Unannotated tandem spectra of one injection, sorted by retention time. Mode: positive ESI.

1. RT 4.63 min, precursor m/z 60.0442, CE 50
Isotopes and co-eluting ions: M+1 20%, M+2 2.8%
Major (above 10% of base peak): 43.0178, 60.0443.

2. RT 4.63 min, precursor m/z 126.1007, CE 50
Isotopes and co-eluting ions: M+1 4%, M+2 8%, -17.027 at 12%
Major (above 10% of base peak): 109.0747, 126.1008. Minor (below 10%): 63.0156.

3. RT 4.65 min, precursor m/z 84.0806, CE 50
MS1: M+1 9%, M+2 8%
Major (above 10% of base peak): 42.0338.

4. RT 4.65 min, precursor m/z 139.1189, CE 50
Major (above 10% of base peak): 47.0531, 92.1100, 121.0400, 122.1629, 122.9983, 139.1228.

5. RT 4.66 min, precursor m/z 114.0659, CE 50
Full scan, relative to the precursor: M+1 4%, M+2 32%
Major (above 10% of base peak): 44.0494, 114.0664.

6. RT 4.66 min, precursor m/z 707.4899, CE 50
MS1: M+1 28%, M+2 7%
Major (above 10% of base peak): 106.4295, 106.4520, 519.2693.

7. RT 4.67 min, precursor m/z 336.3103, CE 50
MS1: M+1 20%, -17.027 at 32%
Major (above 10% of base peak): 74.7501, 75.8532, 115.7407, 164.7340, 326.9723.

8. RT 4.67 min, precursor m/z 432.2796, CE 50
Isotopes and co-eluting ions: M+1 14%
Major (above 10% of base peak): 229.2126, 241.2409, 258.0110.

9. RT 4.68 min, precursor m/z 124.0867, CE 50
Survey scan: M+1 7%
Major (above 10% of base peak): 124.0387, 124.0581, 124.0757, 124.0867.

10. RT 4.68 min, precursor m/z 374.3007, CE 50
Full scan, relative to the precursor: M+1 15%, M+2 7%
Major (above 10% of base peak): 60.9256, 64.9669, 82.1406, 140.7524, 283.9518.

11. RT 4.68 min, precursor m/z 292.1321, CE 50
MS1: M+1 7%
Major (above 10% of base peak): 60.0808, 79.9645, 95.8833, 215.1849, 226.1047, 242.9417, 253.0270.

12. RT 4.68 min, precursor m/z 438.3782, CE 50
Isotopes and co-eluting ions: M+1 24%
Major (above 10% of base peak): 89.0596, 112.4630, 155.6850, 157.9773.

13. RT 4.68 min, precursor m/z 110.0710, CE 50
Major (above 10% of base peak): 75.0710, 76.0911, 110.0714.

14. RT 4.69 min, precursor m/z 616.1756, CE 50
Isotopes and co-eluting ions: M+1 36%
Major (above 10% of base peak): 497.1414, 498.1495, 557.1628, 616.1754. Minor (below 10%): 468.1009, 482.1166, 483.1253.

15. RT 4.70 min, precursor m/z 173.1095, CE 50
Major (above 10% of base peak): 104.1038, 126.1010, 127.1050, 165.9399.

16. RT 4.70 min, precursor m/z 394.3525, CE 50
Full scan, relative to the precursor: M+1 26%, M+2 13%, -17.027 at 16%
Major (above 10% of base peak): 59.2522, 241.2245, 394.3482.

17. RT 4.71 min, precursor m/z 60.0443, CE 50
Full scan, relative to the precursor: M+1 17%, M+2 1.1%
Major (above 10% of base peak): 43.0178, 60.0443.

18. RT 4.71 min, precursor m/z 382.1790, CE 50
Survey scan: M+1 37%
Major (above 10% of base peak): 54.9388, 126.0249, 126.1551, 185.0991.

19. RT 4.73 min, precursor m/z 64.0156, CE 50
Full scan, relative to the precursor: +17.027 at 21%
Major (above 10% of base peak): 49.0611, 52.3598, 52.9199.

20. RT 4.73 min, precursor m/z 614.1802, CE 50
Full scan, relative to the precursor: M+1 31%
Major (above 10% of base peak): 112.0799, 495.1502, 496.1550, 555.1736, 614.1847.

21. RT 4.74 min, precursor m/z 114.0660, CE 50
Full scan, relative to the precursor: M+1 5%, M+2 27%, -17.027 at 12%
Major (above 10% of base peak): 44.0494, 114.0661.

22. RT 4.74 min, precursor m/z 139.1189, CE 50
Major (above 10% of base peak): 47.0533, 92.1101, 121.0399, 139.1224.

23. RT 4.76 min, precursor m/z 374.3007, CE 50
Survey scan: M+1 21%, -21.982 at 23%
Major (above 10% of base peak): 61.8660, 76.3808, 131.6572, 168.0786, 228.4289, 305.2608.

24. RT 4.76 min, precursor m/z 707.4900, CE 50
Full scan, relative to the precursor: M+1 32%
Major (above 10% of base peak): 79.1795, 113.5131, 149.7014, 239.5733, 272.1098, 294.4720, 497.9169, 551.7649.

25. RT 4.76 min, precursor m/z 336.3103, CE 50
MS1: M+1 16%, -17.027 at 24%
Major (above 10% of base peak): 75.6268, 76.5001, 78.7346, 150.4841, 202.8817.

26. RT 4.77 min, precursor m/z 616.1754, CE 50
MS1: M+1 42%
Major (above 10% of base peak): 483.1275, 497.1417, 498.1497, 557.1628, 616.1756. Minor (below 10%): 468.1015, 482.1200, 496.1325.

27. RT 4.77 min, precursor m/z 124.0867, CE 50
Major (above 10% of base peak): 124.0395, 124.0587, 124.0759, 124.0866.

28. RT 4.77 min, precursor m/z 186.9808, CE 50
Major (above 10% of base peak): 59.1141, 94.6472, 102.8642, 119.9752, 166.0135.

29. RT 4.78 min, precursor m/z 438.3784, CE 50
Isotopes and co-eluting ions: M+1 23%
Major (above 10% of base peak): 55.4762, 61.7715, 131.4947.

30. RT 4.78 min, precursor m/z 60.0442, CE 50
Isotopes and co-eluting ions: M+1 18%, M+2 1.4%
Major (above 10% of base peak): 43.0178, 60.0443.

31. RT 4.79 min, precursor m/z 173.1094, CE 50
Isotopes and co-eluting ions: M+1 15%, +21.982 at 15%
Major (above 10% of base peak): 44.0495, 115.4332, 126.1014, 127.1045.

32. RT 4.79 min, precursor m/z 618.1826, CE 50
Major (above 10% of base peak): 144.1369, 338.9161, 343.6841, 500.1458, 501.1384, 560.1594.

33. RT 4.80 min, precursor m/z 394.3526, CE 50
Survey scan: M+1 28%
Major (above 10% of base peak): 55.3786, 57.4481, 64.0149, 66.2752, 85.4842, 87.4880, 319.0869, 336.1013, 337.5264.

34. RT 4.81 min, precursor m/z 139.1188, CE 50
Major (above 10% of base peak): 47.0533, 92.1102, 139.1223. Minor (below 10%): 46.0642.

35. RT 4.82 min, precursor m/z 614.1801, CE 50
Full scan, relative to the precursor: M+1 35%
Major (above 10% of base peak): 481.1362, 495.1477, 496.1505, 555.1687, 614.1786.

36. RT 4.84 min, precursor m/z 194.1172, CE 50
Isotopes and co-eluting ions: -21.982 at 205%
Major (above 10% of base peak): 51.7924, 60.1878, 62.5039, 87.7901, 96.2112, 124.6518, 126.5361, 135.0447, 194.1180.

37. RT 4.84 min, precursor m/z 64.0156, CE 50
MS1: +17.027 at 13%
Major (above 10% of base peak): 53.2850, 59.3125.

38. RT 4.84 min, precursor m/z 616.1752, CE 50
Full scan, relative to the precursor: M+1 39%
Major (above 10% of base peak): 483.1263, 497.1418, 498.1494, 557.1626, 616.1754. Minor (below 10%): 467.0956, 468.1027, 482.1176, 496.1354.

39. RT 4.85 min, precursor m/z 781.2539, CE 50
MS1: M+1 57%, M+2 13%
Major (above 10% of base peak): 483.1219, 497.1406, 498.1494, 557.1621, 616.1756. Minor (below 10%): 164.8618, 468.1001, 607.3449.

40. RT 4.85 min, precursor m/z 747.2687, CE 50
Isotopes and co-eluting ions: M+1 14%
Major (above 10% of base peak): 178.8204, 224.8919, 342.1638, 497.1420, 498.1495, 557.1637, 616.1774.

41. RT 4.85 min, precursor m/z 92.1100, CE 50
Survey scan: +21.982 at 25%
Major (above 10% of base peak): 40.9250, 46.0644, 47.0532, 66.9496, 92.1103.

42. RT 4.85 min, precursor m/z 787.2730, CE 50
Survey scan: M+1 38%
Major (above 10% of base peak): 293.7280, 497.1438, 498.1507, 557.1646, 616.1744.

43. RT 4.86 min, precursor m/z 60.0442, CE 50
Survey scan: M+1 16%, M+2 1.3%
Major (above 10% of base peak): 43.0178, 60.0443.

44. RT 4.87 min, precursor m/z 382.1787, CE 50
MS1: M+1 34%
Major (above 10% of base peak): 156.1123, 185.0980, 218.4871.

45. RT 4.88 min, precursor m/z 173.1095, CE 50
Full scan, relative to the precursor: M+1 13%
Major (above 10% of base peak): 71.0415, 98.0048, 109.0751, 126.1012, 127.1048, 173.1098.

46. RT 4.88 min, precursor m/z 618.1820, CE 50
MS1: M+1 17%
Major (above 10% of base peak): 164.2108, 293.8611, 501.1361, 560.1543.

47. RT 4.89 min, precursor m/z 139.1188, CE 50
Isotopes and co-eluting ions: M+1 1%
Major (above 10% of base peak): 47.0532, 92.1101. Minor (below 10%): 139.1213.

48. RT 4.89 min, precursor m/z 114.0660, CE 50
Major (above 10% of base peak): 44.0494, 114.0659.

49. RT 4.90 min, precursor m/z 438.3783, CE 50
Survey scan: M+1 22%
Major (above 10% of base peak): 60.6341, 70.9821, 89.0598, 92.4302, 97.2150, 108.3322, 125.9618, 274.5449.

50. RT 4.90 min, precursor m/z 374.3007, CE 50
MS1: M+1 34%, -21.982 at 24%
Major (above 10% of base peak): 69.8477, 75.1702, 86.4611, 87.7134, 94.9330, 130.6973, 172.1133, 255.2303.

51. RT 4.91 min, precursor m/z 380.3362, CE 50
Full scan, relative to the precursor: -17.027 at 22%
Major (above 10% of base peak): 51.7687, 79.2916, 101.0858, 234.8311.

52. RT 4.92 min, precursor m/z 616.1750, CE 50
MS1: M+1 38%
Major (above 10% of base peak): 483.1270, 497.1415, 498.1497, 557.1627, 616.1758. Minor (below 10%): 482.1172, 496.1342.

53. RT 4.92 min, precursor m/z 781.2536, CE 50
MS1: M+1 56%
Major (above 10% of base peak): 483.1325, 497.1413, 498.1493, 557.1631, 616.1761. Minor (below 10%): 448.0639, 746.8189.

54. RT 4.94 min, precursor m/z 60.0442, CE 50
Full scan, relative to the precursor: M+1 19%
Major (above 10% of base peak): 43.0178, 60.0443.

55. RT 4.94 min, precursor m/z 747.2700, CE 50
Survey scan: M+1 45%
Major (above 10% of base peak): 99.8744, 113.1012, 497.1423, 498.1530, 557.1664, 616.1782.

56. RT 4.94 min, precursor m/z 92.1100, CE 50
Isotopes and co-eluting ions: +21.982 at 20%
Major (above 10% of base peak): 42.0339, 46.0643, 47.0532, 92.1102.

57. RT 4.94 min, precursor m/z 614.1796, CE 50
Major (above 10% of base peak): 266.9326, 338.6558, 481.1334, 495.1482, 496.1547, 555.1655, 614.1796. Minor (below 10%): 122.8871.

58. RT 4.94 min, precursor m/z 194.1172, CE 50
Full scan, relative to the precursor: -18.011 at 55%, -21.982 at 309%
Major (above 10% of base peak): 58.0651, 130.8651, 135.0445, 194.1180.

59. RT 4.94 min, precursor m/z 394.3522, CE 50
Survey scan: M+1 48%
Major (above 10% of base peak): 50.2615, 50.4289, 80.0178, 93.8829, 122.3698.

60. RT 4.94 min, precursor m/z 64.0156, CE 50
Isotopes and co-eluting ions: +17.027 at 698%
Major (above 10% of base peak): 57.7082.

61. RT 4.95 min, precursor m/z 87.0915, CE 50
Major (above 10% of base peak): 40.9986, 44.0496, 45.0527, 87.0921.

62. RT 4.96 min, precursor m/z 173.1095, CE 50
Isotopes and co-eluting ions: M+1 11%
Major (above 10% of base peak): 41.4462, 43.7982, 100.2758, 126.1012, 127.1047. Minor (below 10%): 42.7690, 77.9651, 142.6657.

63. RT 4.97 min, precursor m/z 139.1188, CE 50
Major (above 10% of base peak): 47.0531, 92.1101. Minor (below 10%): 46.0643, 139.1207.

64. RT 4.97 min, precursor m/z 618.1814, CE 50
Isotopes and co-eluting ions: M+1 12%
Major (above 10% of base peak): 235.8696, 252.2745, 500.1439, 501.1355, 560.1547.

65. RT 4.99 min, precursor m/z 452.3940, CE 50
Major (above 10% of base peak): 89.0597, 92.9304, 136.8281, 143.8641, 399.3946.

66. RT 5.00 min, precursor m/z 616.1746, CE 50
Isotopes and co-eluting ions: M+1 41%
Major (above 10% of base peak): 483.1256, 497.1417, 498.1497, 557.1627, 616.1758. Minor (below 10%): 468.1013, 482.1185, 496.1323.

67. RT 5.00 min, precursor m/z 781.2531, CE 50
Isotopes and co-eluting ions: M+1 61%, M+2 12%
Major (above 10% of base peak): 497.1373, 498.1481, 557.1663, 616.1727. Minor (below 10%): 206.9672, 228.9557, 315.0129, 438.9946, 483.1249.

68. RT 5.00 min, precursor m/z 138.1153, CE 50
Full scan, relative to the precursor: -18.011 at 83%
Major (above 10% of base peak): 91.1069, 92.1103.

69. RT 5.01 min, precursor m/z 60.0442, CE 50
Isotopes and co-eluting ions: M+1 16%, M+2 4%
Major (above 10% of base peak): 43.0178, 60.0443.

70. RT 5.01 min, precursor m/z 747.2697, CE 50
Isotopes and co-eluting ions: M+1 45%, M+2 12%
Major (above 10% of base peak): 109.9188, 497.1435, 498.1526, 557.1628, 616.1753. Minor (below 10%): 278.9119, 696.1210.

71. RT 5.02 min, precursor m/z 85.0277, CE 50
Major (above 10% of base peak): 42.0338, 44.0494, 85.0283.

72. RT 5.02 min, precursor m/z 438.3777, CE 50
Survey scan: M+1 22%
Major (above 10% of base peak): 60.8221, 69.7253, 71.1147, 220.8673, 273.2232.

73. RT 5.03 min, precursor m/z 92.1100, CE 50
Major (above 10% of base peak): 44.0487, 46.0642, 47.0532, 52.0181, 92.1100.

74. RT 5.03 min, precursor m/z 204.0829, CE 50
Major (above 10% of base peak): 60.0807, 85.0283. Minor (below 10%): 145.0494.

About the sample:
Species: Homo sapiens (uninfected)
Acquired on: Thermo Orbitrap Exploris 240
Time: 12 h
Health: uninfected
Material: red blood cells
Treatment: vehicle (DMSO)
Sample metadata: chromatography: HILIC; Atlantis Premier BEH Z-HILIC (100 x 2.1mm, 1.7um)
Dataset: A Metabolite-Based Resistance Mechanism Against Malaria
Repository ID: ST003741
